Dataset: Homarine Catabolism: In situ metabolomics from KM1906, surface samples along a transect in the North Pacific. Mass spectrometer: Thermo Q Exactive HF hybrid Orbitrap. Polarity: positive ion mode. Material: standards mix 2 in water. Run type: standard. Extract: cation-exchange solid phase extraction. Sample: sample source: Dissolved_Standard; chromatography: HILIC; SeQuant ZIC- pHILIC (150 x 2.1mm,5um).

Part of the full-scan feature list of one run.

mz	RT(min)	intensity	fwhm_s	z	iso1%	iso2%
287.127	8.12	3.3e4	11	-	-	-
307.102	8.12	3.2e4	9	-	-	-
183.138	8.12	2.7e4	7	-	-	-
399.251	8.14	4.0e4	14	-	-	-
251.992	8.14	3.4e4	22	-	-	-
127.076	8.14	3.4e4	7	-	-	-
150.113	8.14	2.9e4	8	-	-	-
131.090	8.15	5.2e4	19	-	-	-
131.082	8.15	5.2e4	15	-	-	-
383.110	8.15	5.1e4	13	-	-	-
340.011	8.15	4.7e4	10	-	-	-
153.128	8.15	3.1e4	6	-	-	-
170.154	8.15	2.9e4	9	-	-	-
181.015	8.15	2.6e4	6	-	-	-
153.077	8.17	6.1e4	31	-	-	-
195.122	8.17	4.6e4	27	-	-	-
591.153	8.17	4.5e4	9	-	-	-
151.012	8.17	4.2e4	5	-	-	-
158.165	8.17	4.0e4	22	-	-	-
412.068	8.17	2.6e4	5	-	-	-
318.155	8.17	2.6e4	5	-	-	-
490.187	8.18	7.4e4	5	-	-	-
320.171	8.18	4.6e4	17	-	-	-
493.187	8.18	4.2e4	15	-	-	-
112.087	8.18	3.9e4	21	-	-	-
72.045	8.18	2.9e4	10	-	-	-
206.140	8.18	2.9e4	15	-	-	-
465.185	8.20	1.4e5	14	-	-	-
455.182	8.20	1.2e5	18	-	-	-
245.090	8.20	1.0e5	18	-	-	-
170.079	8.20	7.7e4	22	-	-	-
229.073	8.20	5.2e4	13	-	-	-
268.159	8.20	4.7e4	18	-	-	-
82.066	8.20	4.1e4	8	-	-	-
164.092	8.20	4.0e4	12	-	-	-
283.150	8.20	3.9e4	7	-	-	-
283.263	8.20	3.8e4	14	-	-	-
136.051	8.20	3.4e4	15	-	-	-
204.054	8.20	3.0e4	6	-	-	-
154.086	8.20	3.0e4	5	-	-	-
302.146	8.21	1.6e5	19	-	-	-
174.076	8.21	4.8e4	17	-	-	-
391.183	8.21	4.2e4	15	-	-	-
77.039	8.21	3.8e4	21	-	-	-
288.253	8.21	3.7e4	5	-	-	-
230.084	8.21	3.4e4	13	-	-	-
378.972	8.21	3.1e4	13	-	-	-
127.050	8.21	3.1e4	7	-	-	-
142.004	8.21	2.8e4	5	-	-	-
213.160	8.21	2.4e4	10	-	-	-
282.049	8.23	1.5e5	29	-	-	-
113.060	8.23	1.2e5	23	-	-	-
98.061	8.23	9.2e4	50	-	-	-
86.097	8.23	4.7e4	24	-	-	-
143.040	8.23	4.5e4	21	-	-	-
169.122	8.23	4.1e4	23	-	-	-
166.123	8.23	3.6e4	18	-	-	-
139.075	8.23	3.6e4	14	-	-	-
211.097	8.23	3.3e4	7	-	-	-
211.108	8.23	3.2e4	10	-	-	-
91.051	8.23	3.0e4	25	-	-	-
111.744	8.23	2.5e4	10	-	-	-
94.041	8.24	1.3e5	21	-	-	-
348.067	8.24	8.5e4	14	-	-	-
105.070	8.24	3.6e4	8	-	-	-
122.060	8.24	2.6e4	15	-	-	-
250.101	8.26	1.8e5	28	-	-	-
471.192	8.26	1.1e5	25	-	-	-
354.052	8.26	4.2e4	21	-	-	-
494.074	8.26	3.9e4	10	-	-	-
131.118	8.26	3.7e4	14	-	-	-
89.080	8.26	3.2e4	17	-	-	-
126.055	8.27	1.7e5	6	-	-	-
74.024	8.27	1.4e5	18	-	-	-
288.057	8.27	8.9e4	21	-	-	-
444.067	8.27	7.4e4	15	-	-	-
112.076	8.27	7.3e4	23	-	-	-
369.187	8.27	5.5e4	11	-	-	-
157.097	8.27	4.8e4	23	-	-	-
371.327	8.27	4.2e4	21	-	-	-
371.129	8.27	3.1e4	7	-	-	-
536.167	8.27	2.9e4	4	-	-	-
140.071	8.27	2.5e4	15	-	-	-
422.071	8.29	8.5e4	20	-	-	-
185.007	8.29	4.9e4	21	-	-	-
192.061	8.29	4.4e4	25	-	-	-
154.105	8.29	3.3e4	11	-	-	-
106.053	8.29	3.1e4	18	-	-	-
256.166	8.29	3.0e4	11	-	-	-
180.982	8.29	3.0e4	17	-	-	-
223.977	8.29	2.9e4	13	-	-	-
239.149	8.30	4.7e4	9	-	-	-
127.039	8.30	4.6e4	14	-	-	-
90.055	8.30	3.3e4	22	-	-	-
189.123	8.30	3.0e4	5	-	-	-
101.060	8.30	2.8e4	21	-	-	-
114.055	8.32	9.6e4	24	-	-	-
97.017	8.32	3.8e4	20	-	-	-
295.187	8.32	3.6e4	13	-	-	-
356.280	8.32	2.8e4	11	-	-	-
155.107	8.33	3.9e4	33	-	-	-
153.091	8.33	3.8e4	28	-	-	-
272.970	8.33	3.6e4	23	-	-	-
273.127	8.33	3.2e4	14	-	-	-
126.066	8.35	1.4e5	4	-	-	-
187.080	8.35	1.3e5	25	-	-	-
252.109	8.35	8.2e4	4	-	-	-
150.078	8.35	7.8e4	8	-	-	-
60.058	8.35	6.4e4	24	-	-	-
355.136	8.35	5.1e4	23	-	-	-
230.175	8.35	4.2e4	9	-	-	-
472.195	8.35	4.1e4	11	-	-	-
294.155	8.35	3.8e4	25	-	-	-
115.076	8.35	3.3e4	17	-	-	-
166.086	8.35	2.7e4	9	-	-	-
396.396	8.35	2.7e4	8	-	-	-
223.102	8.36	1.4e5	22	-	-	-
297.279	8.36	4.3e4	16	-	-	-
216.196	8.36	4.0e4	10	-	-	-
151.012	8.36	3.8e4	5	-	-	-
139.018	8.36	3.7e4	12	-	-	-
180.079	8.36	3.0e4	5	-	-	-
299.146	8.38	1.1e5	14	-	-	-
110.035	8.38	7.8e4	19	-	-	-
181.159	8.38	4.2e4	8	-	-	-
283.264	8.38	4.1e4	10	-	-	-
449.196	8.39	1.5e5	54	-	-	-
191.111	8.39	8.5e4	114	-	-	-
153.041	8.39	6.9e4	17	-	-	-
111.081	8.39	5.0e4	57	-	-	-
129.103	8.39	4.3e4	36	-	-	-
292.139	8.39	3.7e4	27	-	-	-
128.071	8.39	3.5e4	27	-	-	-
236.074	8.39	3.5e4	5	-	-	-
271.227	8.39	3.4e4	13	-	-	-
171.102	8.41	5.0e4	59	-	-	-
105.034	8.41	4.7e4	58	-	-	-
132.965	8.41	4.6e4	8	-	-	-
185.154	8.41	3.9e4	10	-	-	-
203.139	8.41	3.8e4	13	-	-	-
141.091	8.41	3.6e4	14	-	-	-
475.298	8.41	2.9e4	7	-	-	-
308.134	8.42	7.3e4	14	-	-	-
240.157	8.42	4.8e4	14	-	-	-
261.121	8.42	4.4e4	5	-	-	-
205.085	8.42	4.2e4	15	-	-	-
216.096	8.42	4.1e4	5	-	-	-
150.101	8.42	4.1e4	17	-	-	-
145.097	8.42	3.9e4	12	-	-	-
663.455	8.42	3.3e4	9	-	-	-
313.090	8.44	8.7e4	10	-	-	-
227.201	8.44	5.0e4	23	-	-	-
280.176	8.45	1.6e5	17	-	-	-
379.155	8.45	8.9e4	13	-	-	-
303.106	8.45	7.9e4	14	-	-	-
130.967	8.45	7.0e4	22	-	-	-
326.071	8.45	6.7e4	9	-	-	-
225.146	8.45	6.0e4	15	-	-	-
224.101	8.45	4.7e4	22	-	-	-
144.138	8.45	4.0e4	12	-	-	-
87.045	8.47	1.3e5	21	-	-	-
158.065	8.47	6.4e4	9	-	-	-
101.071	8.47	6.1e4	6	-	-	-
178.123	8.47	5.5e4	13	-	-	-
316.285	8.47	4.8e4	14	-	-	-
234.134	8.47	4.5e4	18	-	-	-
88.051	8.47	3.6e4	17	-	-	-
112.062	8.48	1.7e5	21	-	-	-
89.072	8.48	8.0e4	42	-	-	-
227.184	8.48	4.4e4	12	-	-	-
218.103	8.48	4.3e4	11	-	-	-
123.948	8.48	3.8e4	12	-	-	-
212.074	8.50	1.3e5	42	-	-	-
175.036	8.50	8.0e4	16	-	-	-
213.110	8.50	7.9e4	13	-	-	-
135.102	8.50	7.3e4	36	-	-	-
234.918	8.50	5.9e4	19	-	-	-
95.019	8.50	4.8e4	39	-	-	-
101.108	8.50	4.1e4	17	-	-	-
206.103	8.51	1.5e5	15	-	-	-
215.065	8.51	1.4e5	16	-	-	-
336.326	8.51	1.1e5	15	-	-	-
210.059	8.51	1.0e5	96	-	-	-
85.077	8.51	6.2e4	44	-	-	-
289.249	8.51	5.4e4	20	-	-	-
151.012	8.51	4.5e4	6	-	-	-
103.022	8.51	4.3e4	10	-	-	-
106.009	8.51	4.2e4	12	-	-	-
85.029	8.53	9.3e4	15	-	-	-
196.021	8.53	8.2e4	12	-	-	-
62.019	8.53	7.7e4	17	-	-	-
131.070	8.53	7.3e4	14	-	-	-
154.061	8.53	5.6e4	24	-	-	-
87.056	8.53	4.9e4	9	-	-	-
131.082	8.53	4.5e4	20	-	-	-
244.118	8.53	4.3e4	11	-	-	-
142.123	8.53	3.6e4	8	-	-	-
120.056	8.53	3.3e4	4	-	-	-
91.055	8.54	1.4e5	59	-	-	-
219.153	8.54	5.8e4	19	-	-	-
